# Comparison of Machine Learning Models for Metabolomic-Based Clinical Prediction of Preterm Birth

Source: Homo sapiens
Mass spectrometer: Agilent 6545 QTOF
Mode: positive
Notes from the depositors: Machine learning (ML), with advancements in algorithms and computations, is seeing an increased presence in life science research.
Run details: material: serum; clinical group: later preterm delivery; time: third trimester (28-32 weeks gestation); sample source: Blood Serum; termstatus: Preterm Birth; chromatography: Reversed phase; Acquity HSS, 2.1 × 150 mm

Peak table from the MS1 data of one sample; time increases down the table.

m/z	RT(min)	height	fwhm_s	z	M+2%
511.336	12.49	1.4e3	5	1	-
461.323	12.49	1.2e3	3	1	-
579.360	12.49	8.1e2	4	-	-
281.247	12.49	8.0e2	5	-	-
325.211	12.49	7.2e2	4	-	-
475.339	12.49	7.0e2	3	-	-
507.303	12.49	6.3e2	5	-	-
541.385	12.49	5.2e2	5	-	-
393.198	12.50	8.9e2	5	-	-
437.192	12.50	8.6e2	7	-	-
561.411	12.50	1.5e3	5	1	-
266.173	12.50	6.8e2	6	-	-
553.344	12.51	1.1e3	3	1	-
635.483	12.51	7.1e2	3	1	-
487.338	12.52	3.1e3	6	1	-
341.158	12.52	5.5e2	10	-	-
487.399	12.52	5.2e2	2	-	-
532.456	12.53	5.4e2	3	-	-
224.164	12.56	5.2e2	108	-	-
414.326	12.56	5.1e2	193	-	-
477.354	12.57	1.1e3	4	-	-
90.507	12.59	1.4e3	13	-	-
91.504	12.59	6.4e2	12	-	-
98.962	12.60	8.4e2	18	-	-
376.318	12.60	6.1e2	4	-	-
140.995	12.61	6.9e2	14	-	-
184.986	12.62	2.9e3	17	-	-
115.964	12.62	5.8e2	12	-	-
143.959	12.63	1.9e3	11	-	-
121.966	12.63	6.0e2	25	-	-
139.987	12.63	6.0e2	10	-	-
116.972	12.64	1.0e3	10	-	-
146.980	12.64	3.3e3	26	-	-
186.981	12.64	1.1e3	11	-	-
103.955	12.65	1.6e3	25	-	-
118.967	12.65	4.9e2	10	-	-
536.612	12.69	4.9e2	11	-	-
487.338	12.72	6.3e2	3	-	-
363.182	12.73	2.5e3	3	1	39
489.354	12.75	5.7e2	6	-	-
460.268	12.76	5.3e2	25	-	-
408.307	12.79	1.3e3	5	1	-
431.383	12.80	9.1e2	4	-	-
469.387	12.89	1.9e3	3	1	-
514.446	12.89	1.4e3	3	1	-
521.418	12.90	7.8e2	6	-	-
431.383	12.93	1.3e3	2	-	-
584.486	12.94	6.2e2	2	-	-
408.307	12.95	3.6e3	4	1	-
424.282	12.95	5.8e2	5	-	-
513.352	12.96	3.3e3	4	1	-
605.375	12.96	9.2e2	3	-	-
250.178	12.96	8.2e2	4	-	-
583.393	12.96	3.3e3	3	1	-
559.394	12.96	1.8e3	3	1	-
511.336	12.96	9.5e2	4	-	-
581.376	12.96	5.7e2	3	-	-
489.354	12.97	2.0e3	4	1	-
541.384	12.97	9.4e2	4	-	-
158.964	12.97	1.8e3	6	-	-
140.068	12.97	1.0e3	6	-	-
586.502	12.97	1.0e3	5	1	-
537.351	12.97	8.5e2	4	-	-
493.324	12.97	8.4e2	5	-	-
266.173	12.97	7.8e2	5	-	-
675.377	12.97	6.1e2	3	-	-
543.400	12.97	6.1e2	5	-	-
515.369	12.98	2.1e3	4	1	-
90.976	12.98	1.9e3	4	-	-
243.941	12.98	8.0e2	28	-	-
517.384	12.98	6.2e2	5	-	-
397.215	13.00	6.1e2	8	-	-
539.367	13.00	6.0e2	5	-	-
395.219	13.03	1.6e3	8	1	-
105.953	13.05	5.1e2	4	-	-
103.955	13.06	1.2e3	4	-	-
146.980	13.06	2.4e3	4	-	-
143.959	13.06	9.1e2	3	-	-
184.986	13.07	1.2e3	4	-	-
116.972	13.07	5.4e2	3	-	-
514.445	13.07	1.1e3	4	1	-
406.328	13.09	2.0e3	8	-	-
469.387	13.09	5.7e2	4	-	-
140.068	13.10	1.4e3	8	-	-
489.353	13.10	1.3e3	5	1	-
437.192	13.10	6.1e2	9	-	-
511.336	13.10	5.6e2	5	-	-
535.334	13.11	1.5e3	5	1	-
617.473	13.11	9.4e2	5	1	-
615.458	13.11	1.0e3	7	-	-
493.325	13.11	8.5e2	6	-	-
457.325	13.11	5.5e2	6	-	-
216.923	13.12	8.3e2	16	-	-
327.226	13.12	5.5e2	3	-	-
557.378	13.13	2.6e3	3	1	-
90.976	13.13	2.4e3	6	-	-
266.172	13.13	7.0e2	7	-	-
427.152	13.13	6.0e2	4	-	-
589.442	13.13	9.8e2	5	1	-
493.376	13.13	8.2e2	5	-	-
